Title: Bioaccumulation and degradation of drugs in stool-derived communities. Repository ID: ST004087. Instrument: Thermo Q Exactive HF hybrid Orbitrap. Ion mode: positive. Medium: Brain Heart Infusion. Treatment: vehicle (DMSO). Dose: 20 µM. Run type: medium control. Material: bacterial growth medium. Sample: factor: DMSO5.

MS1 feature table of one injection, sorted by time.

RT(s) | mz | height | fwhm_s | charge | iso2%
78 | 235.1078 | 4.3e5 | 7 | - | -
78 | 242.0223 | 4.1e5 | 4 | - | -
78 | 146.0812 | 3.4e5 | 10 | - | -
78 | 167.0639 | 3.1e5 | 6 | - | -
78 | 140.0529 | 4.3e5 | 5 | - | -
78 | 170.1540 | 4.0e5 | 9 | - | -
78 | 233.1285 | 3.3e5 | 8 | - | -
78 | 468.1778 | 3.1e5 | 13 | - | -
79 | 202.1067 | 3.1e5 | 10 | - | -
79 | 223.1442 | 1.6e6 | 11 | 1 | -
79 | 224.0919 | 6.5e5 | 9 | - | -
79 | 227.0114 | 4.0e5 | 5 | - | -
79 | 344.0541 | 3.6e5 | 5 | - | -
80 | 74.0969 | 2.4e6 | 4 | - | -
80 | 241.1547 | 2.1e6 | 9 | 1 | -
80 | 144.0656 | 5.7e5 | 7 | - | -
80 | 168.1212 | 5.0e5 | 7 | - | -
80 | 263.1057 | 4.3e5 | 12 | - | -
80 | 181.1335 | 1.6e6 | 15 | - | -
80 | 180.0881 | 5.4e5 | 8 | - | -
80 | 159.0918 | 5.0e5 | 6 | - | -
81 | 132.0657 | 9.2e5 | 7 | - | -
81 | 102.0553 | 3.7e5 | 15 | - | -
81 | 108.0811 | 3.2e5 | 7 | - | -
81 | 216.9059 | 3.3e5 | 9 | - | -
81 | 252.1093 | 4.1e6 | 8 | - | -
81 | 251.1028 | 7.3e5 | 9 | - | -
81 | 184.0969 | 6.1e5 | 9 | - | -
81 | 168.0478 | 4.4e5 | 7 | - | -
81 | 359.2291 | 3.3e5 | 12 | - | -
82 | 109.0763 | 2.6e6 | 11 | - | -
82 | 201.1023 | 2.0e6 | 8 | - | -
82 | 125.1075 | 8.1e5 | 7 | - | -
82 | 338.1690 | 4.9e5 | 12 | - | -
82 | 286.1762 | 3.8e5 | 16 | - | -
83 | 316.1868 | 1.5e6 | 17 | - | -
83 | 136.0619 | 9.2e5 | 9 | - | -
83 | 169.1336 | 7.2e5 | 9 | - | -
83 | 364.1850 | 6.2e5 | 11 | - | -
83 | 253.1121 | 4.6e5 | 4 | - | -
83 | 253.1911 | 3.7e5 | 14 | - | -
83 | 121.0650 | 3.5e5 | 7 | - | -
83 | 257.1133 | 5.9e5 | 8 | - | -
84 | 201.1235 | 1.7e6 | 11 | - | -
84 | 268.1450 | 3.2e5 | 9 | - | -
84 | 507.1177 | 6.6e5 | 4 | - | -
84 | 203.1027 | 3.9e5 | 9 | - | -
84 | 143.0816 | 3.8e5 | 8 | - | -
84 | 119.0898 | 3.6e5 | 36 | - | -
84 | 161.0922 | 2.6e6 | 6 | 1 | -
84 | 190.1074 | 1.6e6 | 9 | - | -
84 | 397.2448 | 8.5e5 | 9 | 1 | -
84 | 115.0868 | 7.0e5 | 6 | - | -
84 | 136.0951 | 7.0e5 | 7 | - | -
84 | 172.0968 | 6.8e5 | 16 | - | -
84 | 249.0844 | 5.5e5 | 5 | - | -
84 | 338.3418 | 5.0e5 | 36 | - | -
84 | 263.1503 | 4.8e5 | 18 | - | -
84 | 273.1598 | 4.2e5 | 12 | - | -
84 | 453.2709 | 3.7e5 | 13 | - | -
84 | 127.0611 | 3.4e5 | 2 | - | -
85 | 197.0922 | 1.1e6 | 7 | - | -
85 | 74.0969 | 3.0e6 | 5 | - | -
86 | 428.2589 | 1.5e6 | 9 | 1 | -
86 | 322.0486 | 1.2e6 | 6 | 1 | -
86 | 492.1178 | 8.7e5 | 6 | - | -
86 | 250.0589 | 7.3e5 | 6 | - | -
86 | 125.0711 | 4.3e6 | 37 | - | -
86 | 384.3473 | 7.5e5 | 38 | - | -
86 | 202.1802 | 4.1e5 | 18 | - | -
86 | 316.1293 | 1.4e6 | 6 | 1 | -
86 | 193.1336 | 9.2e5 | 10 | - | -
86 | 142.0976 | 8.2e5 | 7 | - | -
86 | 254.1024 | 3.4e5 | 6 | - | -
86 | 513.0947 | 3.2e5 | 5 | - | -
87 | 246.1125 | 1.3e6 | 9 | 1 | -
87 | 213.1001 | 8.1e5 | 7 | - | -
87 | 127.0615 | 8.0e5 | 4 | - | -
87 | 150.0914 | 7.0e5 | 15 | - | -
87 | 445.1808 | 5.7e5 | 5 | - | -
87 | 128.0820 | 3.3e6 | 7 | - | -
87 | 413.2396 | 2.0e6 | 11 | 1 | -
87 | 215.1025 | 1.6e6 | 16 | 1 | -
87 | 435.2215 | 1.5e6 | 8 | 1 | -
87 | 107.0705 | 1.1e6 | 63 | - | -
87 | 312.0277 | 9.6e5 | 7 | - | -
87 | 430.2666 | 6.9e5 | 9 | 1 | -
87 | 232.1191 | 4.6e5 | 13 | - | -
87 | 390.2022 | 4.1e5 | 9 | - | -
87 | 126.0745 | 3.1e5 | 25 | - | -
87 | 177.1023 | 3.1e5 | 12 | - | -
88 | 104.1072 | 1.4e6 | 2 | - | -
88 | 315.1553 | 3.2e5 | 5 | - | -
88 | 419.3155 | 3.1e5 | 11 | - | -
88 | 110.0351 | 9.6e5 | 7 | - | -
88 | 222.0873 | 5.5e5 | 9 | - | -
88 | 299.0325 | 4.3e5 | 8 | - | -
88 | 74.0969 | 3.0e6 | 5 | - | -
88 | 417.1416 | 3.4e5 | 5 | - | -
89 | 395.1596 | 5.5e5 | 5 | - | -
89 | 225.1598 | 1.1e6 | 11 | 1 | -
90 | 218.1024 | 4.4e6 | 5 | 1 | -
90 | 200.0918 | 1.3e6 | 14 | - | -
90 | 222.0198 | 7.8e5 | 8 | - | -
90 | 239.1755 | 5.9e5 | 15 | - | -
90 | 240.0842 | 5.7e5 | 4 | - | -
90 | 198.1126 | 3.3e5 | 7 | - | -
90 | 128.0455 | 3.2e5 | 3 | - | -
90 | 206.0458 | 1.7e6 | 7 | - | -
90 | 307.1500 | 4.9e5 | 14 | - | -
90 | 537.5355 | 4.2e5 | 34 | - | -
91 | 248.1024 | 1.3e6 | 8 | 1 | -
91 | 178.0975 | 1.2e6 | 9 | - | -
91 | 144.0655 | 4.3e5 | 8 | - | -
91 | 127.0391 | 1.1e6 | 9 | - | -
91 | 218.0847 | 8.3e5 | 9 | - | -
91 | 572.3081 | 7.3e5 | 9 | 1 | -
91 | 198.0873 | 7.1e5 | 7 | - | -
91 | 186.0760 | 6.8e5 | 11 | - | -
92 | 104.1073 | 3.1e6 | 4 | 1 | -
92 | 312.1343 | 1.9e6 | 10 | - | -
92 | 181.0608 | 1.3e6 | 6 | 1 | -
92 | 181.0972 | 1.2e6 | 9 | - | -
92 | 267.0774 | 1.1e6 | 10 | - | -
92 | 122.0966 | 3.9e6 | 2 | - | -
92 | 154.0863 | 2.9e6 | 8 | 1 | -
92 | 267.1452 | 2.7e6 | 9 | 1 | -
92 | 142.1227 | 1.1e6 | 12 | - | -
92 | 287.1635 | 5.8e5 | 5 | - | -
92 | 71.0861 | 4.5e5 | 8 | - | -
92 | 290.1532 | 3.7e5 | 7 | - | -
92 | 428.1521 | 3.5e5 | 5 | - | -
92 | 151.1230 | 3.3e5 | 10 | - | -
93 | 183.0765 | 5.2e5 | 7 | - | -
93 | 130.0864 | 3.2e6 | 9 | 1 | -
93 | 118.1228 | 1.6e6 | 7 | - | -
93 | 104.1073 | 3.5e6 | 3 | - | -
93 | 154.0975 | 1.7e6 | 6 | - | -
93 | 145.0761 | 1.4e6 | 5 | - | -
93 | 332.2003 | 9.4e5 | 5 | - | -
93 | 134.0965 | 4.5e5 | 9 | - | -
93 | 61.2732 | 3.6e5 | 8 | - | -
94 | 110.0796 | 1.2e6 | 14 | - | -
94 | 130.1227 | 8.4e5 | 7 | - | -
94 | 89.1158 | 7.2e5 | 11 | - | -
94 | 426.1906 | 5.2e5 | 4 | - | -
94 | 154.0499 | 3.6e5 | 4 | - | -
94 | 196.0969 | 3.1e5 | 10 | - | -
95 | 121.0762 | 2.1e6 | 5 | - | -
95 | 138.0914 | 9.6e5 | 9 | - | -
95 | 225.1234 | 8.1e5 | 22 | - | -
95 | 366.1849 | 8.1e5 | 4 | - | -
95 | 305.1529 | 5.7e5 | 4 | - | -
95 | 558.2921 | 4.7e5 | 7 | - | -
95 | 273.1235 | 3.8e5 | 7 | - | -
95 | 191.0485 | 2.6e6 | 5 | 1 | 6
95 | 98.0968 | 1.3e6 | 7 | - | -
95 | 230.0482 | 1.2e6 | 5 | - | -
95 | 224.9957 | 5.3e5 | 8 | - | -
95 | 323.1239 | 3.1e5 | 5 | - | -
95 | 61.0402 | 1.8e6 | 21 | - | -
95 | 380.1500 | 1.2e6 | 4 | - | -
95 | 101.1076 | 1.1e6 | 6 | - | -
95 | 204.0868 | 4.7e5 | 9 | - | -
95 | 235.1076 | 3.7e5 | 5 | - | -
96 | 94.0655 | 4.4e6 | 5 | 1 | -
96 | 148.0969 | 3.3e6 | 9 | 1 | -
96 | 141.1023 | 2.9e6 | 6 | - | -
96 | 195.1493 | 1.5e6 | 8 | - | -
96 | 144.1020 | 9.5e5 | 9 | - | -
96 | 259.1442 | 7.6e5 | 15 | - | -
96 | 261.1445 | 6.8e5 | 7 | - | -
96 | 228.1343 | 6.7e5 | 7 | - | -
96 | 361.1733 | 5.9e5 | 3 | - | -
96 | 230.1400 | 5.8e5 | 16 | - | -
96 | 328.9156 | 4.4e5 | 13 | - | -
96 | 316.1497 | 4.3e5 | 7 | - | -
96 | 219.1128 | 3.4e5 | 5 | - | -
96 | 202.1438 | 3.4e5 | 11 | - | -
96 | 79.0088 | 3.4e5 | 13 | - | -
96 | 237.1598 | 1.7e6 | 6 | 1 | -
96 | 211.1078 | 1.6e6 | 4 | 1 | -
96 | 218.1540 | 4.9e5 | 30 | - | -
97 | 60.0450 | 3.6e6 | 56 | - | -
97 | 257.1284 | 8.9e5 | 8 | - | -
97 | 439.2553 | 7.4e5 | 6 | - | -
97 | 215.9954 | 4.7e5 | 4 | - | -
97 | 449.2761 | 4.4e5 | 4 | - | -
97 | 645.3219 | 4.2e5 | 5 | - | -
97 | 383.1675 | 3.9e5 | 5 | - | -
97 | 236.1646 | 3.6e5 | 5 | - | -
97 | 385.1832 | 3.2e5 | 4 | - | -
98 | 463.2415 | 2.1e6 | 4 | 1 | -
98 | 140.0819 | 2.0e6 | 5 | - | -
98 | 194.1540 | 1.7e6 | 88 | - | -
98 | 227.1502 | 1.3e6 | 5 | - | -
98 | 315.1452 | 1.2e6 | 6 | - | -
98 | 277.0133 | 1.2e6 | 4 | - | -
98 | 570.3136 | 1.1e6 | 5 | 1 | -
98 | 374.1745 | 9.4e5 | 6 | - | -
